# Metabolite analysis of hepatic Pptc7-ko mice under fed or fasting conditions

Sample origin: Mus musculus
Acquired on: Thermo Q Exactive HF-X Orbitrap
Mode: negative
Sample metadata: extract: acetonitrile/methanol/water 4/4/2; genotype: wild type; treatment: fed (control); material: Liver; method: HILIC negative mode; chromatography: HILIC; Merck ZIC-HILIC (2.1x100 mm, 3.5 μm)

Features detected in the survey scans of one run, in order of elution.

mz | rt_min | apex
763.1935 | 11.62 | 1.4e6
332.8894 | 11.62 | 1.4e6
316.8762 | 11.62 | 1.4e6
468.8459 | 11.62 | 1.3e6
470.8346 | 11.62 | 1.3e6
255.9129 | 11.62 | 1.3e6
166.0173 | 11.62 | 1.3e6
450.8356 | 11.62 | 1.1e6
272.9241 | 11.62 | 1.1e6
410.8680 | 11.62 | 1.1e6
336.0163 | 11.62 | 1.0e6
349.9118 | 11.62 | 9.6e5
432.8246 | 11.62 | 8.8e5
256.9189 | 11.62 | 8.8e5
295.8798 | 11.62 | 8.6e5
256.9100 | 11.62 | 8.2e5
564.8343 | 11.62 | 6.7e5
257.1143 | 11.62 | 6.7e5
356.9999 | 11.63 | 8.4e5
274.8725 | 11.65 | 5.3e6
152.0016 | 11.65 | 1.2e6
174.9878 | 11.65 | 1.2e6
300.9787 | 11.65 | 7.9e5
328.9500 | 11.65 | 7.4e5
337.0001 | 11.66 | 3.4e6
165.0399 | 11.66 | 2.4e6
209.0300 | 11.66 | 1.8e6
135.0291 | 11.66 | 1.5e6
91.0292 | 11.66 | 1.0e6
275.8723 | 11.66 | 8.3e5
452.0498 | 11.66 | 7.8e5
85.0286 | 11.66 | 7.0e5
361.7574 | 11.66 | 6.8e5
174.9024 | 11.66 | 6.5e5
248.9837 | 11.67 | 4.7e6
184.9852 | 11.67 | 4.1e6
510.0275 | 11.67 | 3.9e6
134.0168 | 11.67 | 2.9e6
299.1015 | 11.67 | 2.7e6
398.1199 | 11.67 | 2.6e6
